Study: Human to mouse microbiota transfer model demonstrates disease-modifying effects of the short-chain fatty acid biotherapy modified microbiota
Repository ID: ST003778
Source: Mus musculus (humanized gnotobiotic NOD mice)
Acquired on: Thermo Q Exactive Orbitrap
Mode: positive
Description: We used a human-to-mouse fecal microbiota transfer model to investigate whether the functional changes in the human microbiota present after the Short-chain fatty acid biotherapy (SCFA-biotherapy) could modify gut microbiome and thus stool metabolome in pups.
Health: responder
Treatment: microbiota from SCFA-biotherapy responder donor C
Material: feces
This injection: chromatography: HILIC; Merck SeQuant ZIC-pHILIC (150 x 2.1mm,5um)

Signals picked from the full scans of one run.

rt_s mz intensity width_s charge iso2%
738 289.1526 4.8e6 17 1 -
738 340.1622 2.0e6 18 1 -
738 348.1421 1.8e6 25 - -
738 113.0347 1.1e6 21 - -
738 252.1446 9.6e5 19 - -
739 388.2557 3.6e6 16 1 -
739 203.1396 3.1e6 14 - -
739 291.1551 2.9e6 57 - -
739 447.1580 2.4e6 16 - -
739 371.1440 1.5e6 21 - -
739 372.1949 1.0e6 21 - -
740 245.1500 2.8e6 21 - -
740 254.1501 2.5e6 17 - -
740 215.1395 1.8e6 13 - -
740 339.1169 1.2e6 39 - -
740 181.0976 1.2e6 16 - -
741 257.0748 3.2e6 14 - -
741 247.1407 1.6e6 15 - -
741 194.6320 1.4e6 15 - -
741 222.0768 1.3e6 20 - -
742 241.1299 5.0e6 16 - -
742 274.1403 3.2e6 17 - -
742 409.1821 2.3e6 15 - -
742 288.1910 1.8e6 13 - -
742 374.2394 1.7e6 17 - -
742 263.1121 1.4e6 13 - -
743 360.1652 1.7e6 33 - -
743 332.1708 1.2e6 27 - -
744 207.0981 1.1e6 31 - -
745 202.0712 5.1e6 19 - -
745 403.1830 1.7e6 23 - -
746 357.1787 3.6e6 18 1 -
746 193.0901 2.4e6 17 - -
746 425.2397 2.3e6 15 - -
746 224.1287 1.6e6 26 - -
746 240.0975 1.5e6 46 - -
746 302.1216 9.6e5 62 - -
746 241.1551 5.0e6 17 1 -
746 232.1296 4.8e6 19 - -
747 240.1234 4.4e6 15 - -
747 206.0663 2.2e6 15 - -
747 314.1717 1.2e6 15 - -
748 148.0971 2.9e6 23 - -
748 211.1062 2.7e6 17 - -
748 174.0390 2.5e6 14 - -
748 173.0562 2.2e6 14 - -
748 291.1191 2.0e6 36 - -
748 234.1339 1.7e6 20 - -
748 231.1707 1.6e6 10 - -
748 199.0703 1.2e6 42 - -
748 316.0857 9.8e5 26 - -
749 258.1337 3.5e6 20 - -
749 146.1178 2.3e6 14 - -
749 203.0533 2.2e6 34 - -
749 216.1234 1.9e6 21 - -
749 345.1289 1.5e6 26 - -
749 195.0382 1.4e6 11 - -
749 367.1509 1.3e6 18 - -
749 317.2188 1.2e6 16 - -
749 587.1378 1.1e6 30 - -
749 276.1439 1.0e6 20 - -
750 262.0925 1.4e6 42 - -
751 565.1557 3.6e6 25 1 -
751 253.1551 2.5e6 15 - -
751 266.1117 1.6e6 18 - -
751 401.2139 9.6e5 16 - -
752 244.1295 4.7e6 21 - -
752 214.0714 2.5e6 25 - -
752 361.2085 1.3e6 39 - -
753 372.1415 1.2e6 42 - -
754 383.1545 2.0e6 26 - -
754 167.0819 1.2e6 15 - -
754 373.2089 1.2e6 18 - -
755 343.1626 2.2e6 17 - -
755 359.1624 1.7e6 11 - -
756 407.1663 2.7e6 14 - -
756 358.1362 1.5e6 16 - -
756 407.1052 1.4e6 24 - -
756 307.0927 1.4e6 17 - -
756 305.0846 1.1e6 29 - -
756 162.0554 3.8e6 18 - -
756 273.0018 9.8e5 16 - -
757 116.0637 4.4e6 5 - -
757 268.0928 4.0e6 44 - -
757 116.0867 3.6e6 8 - -
757 246.0376 3.0e6 15 - -
757 224.0557 3.0e6 17 - -
757 200.0275 1.9e6 14 - -
757 116.0521 1.9e6 9 - -
757 208.1185 1.7e6 30 - -
757 366.1301 1.5e6 17 - -
757 149.0874 9.7e5 10 - -
757 217.1552 9.6e5 14 - -
758 138.0527 4.5e6 16 - -
758 411.0571 3.2e6 58 1 -
758 306.0810 1.6e6 15 - -
758 116.1054 1.6e6 8 - -
758 116.0401 1.6e6 8 - -
758 121.0814 1.1e6 12 - -
758 333.0791 1.1e6 18 - -
759 230.0776 4.0e6 18 - -
759 195.1134 1.1e6 16 - -
759 345.1780 1.1e6 18 - -
759 369.1652 9.8e5 18 - -
760 132.0657 1.3e6 16 - -
760 285.1569 9.8e5 19 - -
761 231.1343 4.7e6 11 - -
761 433.0393 1.6e6 51 - -
761 233.1134 1.6e6 41 - -
761 340.1248 1.5e6 25 - -
761 240.1345 1.1e6 27 - -
761 259.1655 9.7e5 12 - -
762 284.0995 4.6e6 15 - -
762 299.1362 3.5e6 23 1 -
762 117.0682 3.0e6 15 - -
762 327.1573 2.6e6 15 - -
762 116.0371 2.4e6 11 - -
762 175.0603 2.1e6 23 - -
762 200.1764 1.9e6 17 - -
762 219.1344 1.7e6 24 - -
762 331.1498 1.1e6 21 - -
762 160.0349 1.1e6 15 - -
762 231.0807 1.0e6 19 - -
763 196.0974 4.5e6 15 - -
763 289.1392 2.7e6 27 - -
763 252.0594 2.4e6 14 - -
763 224.0923 2.4e6 12 - -
763 214.1189 2.2e6 40 - -
763 247.0581 1.5e6 12 - -
763 379.1714 1.3e6 13 - -
763 247.1655 1.2e6 21 - -
763 432.1726 1.2e6 15 - -
763 390.1876 1.0e6 15 - -
763 383.2293 9.6e5 16 - -
764 273.1448 4.3e6 18 - -
764 116.0820 4.2e6 8 - -
764 116.0593 3.4e6 15 - -
764 340.1873 2.0e6 14 - -
764 331.1140 1.3e6 32 - -
764 143.0342 1.1e6 22 - -
764 344.1551 1.0e6 23 - -
765 116.0557 5.1e6 11 - -
765 475.3261 3.8e6 141 - -
765 205.0823 3.4e6 21 - -
765 173.0925 3.2e6 28 - -
765 168.9464 2.8e6 74 - -
765 116.0874 2.4e6 9 - -
765 701.4939 2.0e6 96 1 -
765 294.1816 1.9e6 14 - -
765 465.2101 1.5e6 19 - -
765 175.0798 1.3e6 39 - -
765 240.1084 1.3e6 31 - -
765 345.0792 1.2e6 25 - -
765 351.2510 1.1e6 15 - -
765 381.1652 9.7e5 66 - -
766 245.1136 3.2e6 68 - -
766 210.0977 2.1e6 21 - -
766 337.1623 2.0e6 21 - -
766 257.1374 1.7e6 14 - -
766 298.1147 1.3e6 17 - -
766 366.1771 1.1e6 25 - -
766 172.0720 9.8e5 22 - -
766 215.0532 4.9e6 24 - -
766 437.1279 2.2e6 15 - -
766 259.0924 2.2e6 23 - -
766 472.2814 2.2e6 27 1 -
766 186.1129 2.0e6 14 - -
766 278.0641 1.3e6 16 - -
766 422.1663 1.0e6 11 - -
767 180.0871 3.9e6 15 - -
767 365.1736 2.4e6 13 - -
767 210.1129 1.7e6 21 - -
767 176.6031 1.2e6 15 - -
768 189.0875 4.4e6 26 - -
768 357.1414 2.1e6 25 - -
768 349.1119 1.9e6 22 - -
768 298.1288 1.4e6 22 - -
768 389.1676 9.7e5 32 - -
769 234.9183 2.1e6 56 - -
769 304.1022 1.6e6 19 - -
769 329.0842 1.2e6 25 - -
769 133.0498 1.1e6 16 - -
770 289.2069 2.7e6 20 - -
770 344.1937 2.4e6 18 - -
770 245.0638 2.3e6 32 - -
770 332.1940 1.5e6 29 - -
770 317.2187 1.3e6 14 - -
770 169.0281 9.8e5 13 - -
771 267.0979 2.1e6 18 - -
771 235.0927 1.2e6 39 - -
771 418.1969 1.1e6 32 - -
771 223.0819 9.7e5 22 - -
772 143.0818 2.7e6 18 - -
772 243.0975 1.5e6 26 - -
773 192.0871 5.1e6 35 - -
773 246.0974 2.4e6 36 - -
773 160.1078 1.6e6 14 - -
773 321.1297 1.5e6 26 - -
773 226.0824 1.4e6 15 - -
773 255.1458 1.3e6 21 - -
774 391.1871 2.0e6 17 - -
774 281.6352 1.9e6 15 2 -
774 184.0722 1.1e6 19 - -
775 350.0966 2.0e6 21 - -
775 311.1602 1.5e6 32 - -
775 411.2243 1.4e6 26 - -
776 129.1025 2.3e6 23 - -
776 292.1389 2.1e6 21 - -
776 256.1179 1.7e6 22 - -
776 265.1117 1.6e6 21 - -
776 347.1939 1.6e6 26 - -
776 343.1118 1.4e6 22 - -
776 174.0876 2.4e6 15 - -
776 248.1247 1.6e6 24 - -
777 261.2007 1.1e6 18 - -
777 323.1603 1.0e6 23 - -
778 399.1881 1.5e6 18 - -
778 287.0944 1.0e6 25 - -
779 334.1252 1.7e6 59 - -
780 323.0644 3.9e6 15 - -
780 308.1350 3.6e6 32 - -
780 234.1089 1.4e6 36 - -
781 364.1994 3.9e6 18 1 -
781 192.1090 3.6e6 16 - -
781 188.1035 3.4e6 25 - -
781 260.0883 1.9e6 17 - -
781 569.1690 1.7e6 15 - -
781 147.0444 1.5e6 14 - -
781 356.1577 1.2e6 15 - -
781 400.2187 1.1e6 18 - -
781 332.1469 1.0e6 30 - -
781 564.2138 1.0e6 24 - -
782 123.0443 2.8e6 16 - -
782 161.0925 2.1e6 18 - -
782 275.1367 2.1e6 23 - -
782 119.0494 1.5e6 17 - -
782 218.1392 1.3e6 28 - -
782 276.1073 1.1e6 26 - -
783 345.0464 2.2e6 16 - -
783 330.1486 1.8e6 19 - -
783 439.1875 1.7e6 56 - -
783 226.0459 1.7e6 17 - -
783 204.0639 1.7e6 16 - -
783 147.0768 1.6e6 22 - -
784 284.1249 3.4e6 28 - -
784 202.1081 1.2e6 51 - -
785 288.1073 2.7e6 35 - -
785 208.1814 1.7e6 80 - -
785 248.0274 1.5e6 13 - -
785 302.0870 1.2e6 37 - -
786 247.1293 4.5e6 58 - -
786 203.1032 3.0e6 23 - -
786 335.1351 2.2e6 32 - -
786 198.0766 2.6e6 39 - -
786 330.1157 2.4e6 26 - -
786 225.0376 2.1e6 17 - -
786 298.1023 1.4e6 26 - -
786 168.0642 1.1e6 15 - -
786 264.0541 1.0e6 23 - -
787 281.1502 5.1e6 15 - -
787 144.1023 1.3e6 13 - -
787 274.1761 1.0e6 15 - -
789 220.0822 4.8e6 18 1 -
789 204.0983 1.7e6 19 - -
789 375.1998 1.4e6 13 - -
790 290.1229 2.0e6 69 - -
790 387.1870 1.0e6 26 - -
791 336.0916 1.7e6 16 - -
791 260.1497 1.7e6 15 - -
791 172.0674 1.4e6 18 - -
792 319.1003 5.2e6 49 - -
792 201.0876 2.9e6 40 - -
792 347.1245 2.7e6 37 - -
792 256.0932 2.1e6 26 - -
792 197.0909 1.3e6 25 - -
793 216.0873 3.9e6 49 - -
793 188.0359 2.4e6 18 - -
793 274.1885 2.1e6 18 - -
793 244.1185 1.2e6 19 - -
793 180.0774 1.0e6 17 - -
794 286.1764 1.7e6 16 - -
794 246.0612 1.1e6 16 - -
795 239.1508 1.8e6 13 - -
796 287.1240 3.5e6 52 - -
796 301.1025 1.5e6 27 - -
796 358.1805 1.4e6 18 - -
796 313.1157 1.3e6 14 - -
796 701.2115 1.2e6 18 - -
796 259.1402 1.1e6 22 - -
797 190.1192 4.4e6 15 - -
797 227.0644 1.2e6 17 - -
797 258.1091 5.0e6 21 1 -
797 231.0979 2.2e6 79 - -
797 361.0687 9.7e5 17 - -
798 394.1716 9.6e5 22 - -
799 374.2400 2.9e6 18 - -
799 267.1345 2.9e6 32 - -
800 246.1817 2.8e6 17 - -
800 194.1030 2.7e6 25 - -
800 290.1506 1.6e6 17 - -
801 277.1397 4.2e6 39 1 15
801 258.0974 2.7e6 60 - -
801 332.0958 2.1e6 22 - -
801 380.1818 1.8e6 19 1 -
802 233.0639 1.4e6 28 - -
802 329.1477 1.2e6 23 - -
803 262.1404 4.5e6 17 1 -
803 325.1012 1.0e6 28 - -
804 281.1117 1.4e6 43 - -
805 248.1133 3.3e6 74 - -
805 187.0719 1.3e6 37 - -
805 246.1342 1.2e6 20 - -
806 192.1236 5.2e6 16 1 -
806 211.6059 2.0e6 13 - -
806 314.1463 1.5e6 18 - -
807 297.1196 1.2e6 18 - -
808 310.1141 4.5e6 23 - -
808 319.1505 1.7e6 19 - -
808 314.1712 1.1e6 19 - -
808 274.1405 1.0e6 34 - -
809 162.0765 5.2e6 49 - -
809 402.1507 1.6e6 29 - -
809 296.1349 1.1e6 51 - -
809 442.1439 1.0e6 32 - -
809 158.0927 1.0e6 16 - -
809 401.2038 1.4e6 22 - -
809 186.0879 1.1e6 26 - -
810 436.2410 1.8e6 14 - -
810 272.1610 1.8e6 15 - -
810 240.1234 1.4e6 17 - -
810 143.0819 1.4e6 12 - -
810 292.1523 1.1e6 27 - -
810 332.1339 1.0e6 11 - -
811 228.0984 5.1e6 16 - -
811 296.1608 3.4e6 16 - -
811 407.1658 1.3e6 28 - -
811 331.1631 1.1e6 19 - -
812 360.1652 1.6e6 29 - -
813 308.1204 1.4e6 15 - -
813 346.1974 1.2e6 22 - -
813 391.1464 1.1e6 27 - -
814 351.1578 1.7e6 18 - -
815 364.1989 3.4e6 16 - -
815 325.1755 3.0e6 13 - -
815 141.0378 1.7e6 30 - -
815 353.1456 1.2e6 27 - -
816 275.1605 1.9e6 29 - -
817 326.1315 1.3e6 15 - -
817 304.1218 1.2e6 23 - -
818 254.0776 4.1e6 31 - -
818 135.0556 4.0e6 32 - -
818 384.2129 1.5e6 15 - -
818 145.1087 1.4e6 60 - -
819 189.1240 2.8e6 19 - -
819 307.0990 1.5e6 26 - -
819 162.6000 1.3e6 13 - -
819 326.1711 1.3e6 18 - -
820 170.0818 1.5e6 25 - -
820 358.1722 1.1e6 14 - -
820 164.0923 3.6e6 21 - -
820 243.1456 3.5e6 24 - -
820 169.0742 2.1e6 18 - -
820 231.1346 1.7e6 14 - -
820 168.0624 1.7e6 16 - -
820 226.1078 9.9e5 16 - -
821 168.0529 1.6e6 7 - -
822 112.0395 2.3e6 30 - -
822 288.1211 2.0e6 28 - -
822 378.1761 1.4e6 16 - -
822 335.1611 1.1e6 13 - -
822 114.0552 1.0e6 21 - -
823 122.0238 2.8e6 30 - -
823 150.0765 1.8e6 19 - -
823 212.0414 1.7e6 18 - -
823 458.1879 1.2e6 21 - -
824 132.0658 3.4e6 16 - -
824 286.0538 2.9e6 23 - -
824 95.0602 1.8e6 18 - -
824 210.0404 1.1e6 16 - -
825 274.1042 3.4e6 48 - -
825 248.1242 1.6e6 18 - -
825 184.0722 1.6e6 28 - -
825 396.1881 9.8e5 17 - -
826 341.1838 2.1e6 26 - -
826 240.0983 1.9e6 29 - -
826 218.1141 1.7e6 20 - -
826 294.1818 1.3e6 14 - -
826 145.0975 1.2e6 17 - -
826 147.0227 1.2e6 16 - -
827 264.0718 2.8e6 22 - -
827 260.1720 1.5e6 14 - -
827 168.1022 1.4e6 14 - -
827 433.2063 1.4e6 17 - -
827 340.1507 1.2e6 16 - -
827 138.0552 1.1e6 24 - -
827 412.1825 9.9e5 5 - -
828 187.1082 1.9e6 16 - -
828 217.1065 1.6e6 18 - -
828 300.1671 1.3e6 13 - -
828 424.1825 1.2e6 16 - -
